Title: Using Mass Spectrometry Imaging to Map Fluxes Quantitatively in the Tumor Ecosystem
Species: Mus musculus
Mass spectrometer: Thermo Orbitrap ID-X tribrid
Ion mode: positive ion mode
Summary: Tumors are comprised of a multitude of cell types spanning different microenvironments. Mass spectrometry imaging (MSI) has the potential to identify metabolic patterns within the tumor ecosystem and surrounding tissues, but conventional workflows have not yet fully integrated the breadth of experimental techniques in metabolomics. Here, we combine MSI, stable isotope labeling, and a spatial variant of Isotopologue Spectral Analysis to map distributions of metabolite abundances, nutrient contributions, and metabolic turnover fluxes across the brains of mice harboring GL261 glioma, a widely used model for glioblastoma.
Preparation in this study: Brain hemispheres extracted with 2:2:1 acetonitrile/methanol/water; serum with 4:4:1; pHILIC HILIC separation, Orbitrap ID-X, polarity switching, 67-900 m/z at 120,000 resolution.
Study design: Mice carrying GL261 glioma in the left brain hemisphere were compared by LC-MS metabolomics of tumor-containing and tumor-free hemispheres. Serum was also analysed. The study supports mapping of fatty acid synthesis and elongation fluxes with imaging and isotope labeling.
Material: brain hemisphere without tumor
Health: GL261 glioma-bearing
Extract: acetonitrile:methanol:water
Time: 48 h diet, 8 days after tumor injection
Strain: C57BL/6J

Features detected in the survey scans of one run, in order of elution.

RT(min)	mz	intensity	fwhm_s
13.37	86.908	3.5e3	16
13.37	250.887	3.3e3	8
13.41	462.820	1.1e4	10
13.41	440.839	1.1e4	8
13.41	158.154	6.5e3	29
13.41	100.076	6.3e3	10
13.41	105.045	5.4e3	31
13.41	670.804	4.6e3	8
13.41	546.803	3.6e3	10
13.41	502.813	3.2e3	8
13.44	290.884	7.7e4	10
13.44	184.920	4.4e4	10
13.44	356.856	4.2e4	10
13.44	396.849	2.2e4	10
13.44	342.847	1.3e4	8
13.44	200.893	1.2e4	6
13.44	233.915	1.0e4	59
13.44	224.913	6.4e3	8
13.44	334.874	6.1e3	10
13.44	86.909	5.9e3	12
13.44	524.821	5.8e3	8
13.44	89.060	5.5e3	14
13.44	292.882	5.3e3	8
13.44	386.837	5.3e3	8
13.44	418.856	5.0e3	8
13.44	252.890	5.0e3	10
13.44	126.055	4.3e3	58
13.44	608.803	3.9e3	8
13.44	502.839	3.5e3	8
13.44	163.133	3.4e3	31
13.44	132.965	3.0e3	62
13.44	140.971	2.5e3	19
13.44	427.378	1.9e3	29
13.44	146.932	1.8e3	8
13.47	306.858	5.4e4	8
13.47	280.873	4.1e4	10
13.47	258.891	3.5e4	10
13.47	372.830	3.0e4	8
13.47	302.855	2.4e4	10
13.47	146.926	2.4e4	10
13.47	84.911	1.9e4	16
13.47	412.823	1.4e4	8
13.47	358.821	9.9e3	8
13.47	268.864	9.9e3	10
13.47	478.794	8.4e3	8
13.47	112.051	6.4e3	21
13.47	308.856	6.3e3	8
13.47	160.898	6.3e3	18
13.47	424.794	5.4e3	8
13.47	434.855	4.5e3	10
13.47	111.055	4.3e3	16
13.47	113.071	4.3e3	19
13.47	150.077	2.0e3	31
13.50	266.866	7.1e4	10
13.50	162.899	6.8e4	8
13.50	160.899	5.8e4	8
13.50	236.909	4.3e4	16
13.50	200.894	3.4e4	8
13.50	322.832	3.2e4	10
13.50	78.956	2.6e4	14
13.50	296.847	2.5e4	10
13.50	318.829	1.7e4	8
13.50	388.804	1.7e4	8
13.50	121.086	1.0e4	16
13.50	374.795	7.3e3	8
13.50	324.830	6.3e3	8
13.50	78.955	4.6e3	10
13.50	202.892	4.5e3	12
13.50	298.845	4.3e3	10
13.50	170.118	4.1e3	74
13.50	238.907	2.3e3	10
13.50	270.148	1.7e3	12
13.53	74.096	6.7e4	45
13.53	282.840	6.7e4	8
13.53	338.806	2.8e4	10
13.53	94.929	2.7e4	8
13.53	334.803	1.7e4	8
13.53	404.778	1.4e4	8
13.53	284.838	1.2e4	10
13.53	104.071	9.1e3	25
13.53	131.118	8.1e3	16
13.53	340.804	7.1e3	12
13.53	390.769	6.6e3	8
13.53	276.863	5.9e3	10
13.53	141.051	5.5e3	14
13.53	382.796	5.5e3	12
13.53	336.801	4.7e3	8
13.53	206.154	4.2e3	67
13.53	460.744	3.6e3	12
13.53	434.759	3.0e3	22
13.53	240.142	2.4e3	18
13.53	136.076	2.4e3	89
13.53	162.906	2.4e3	8
13.57	250.051	7.5e4	14
13.57	274.865	4.4e4	28
13.57	216.868	3.2e4	14
13.57	300.812	1.7e4	16
13.57	420.752	1.2e4	8
13.57	72.081	7.7e3	14
13.57	218.866	7.5e3	16
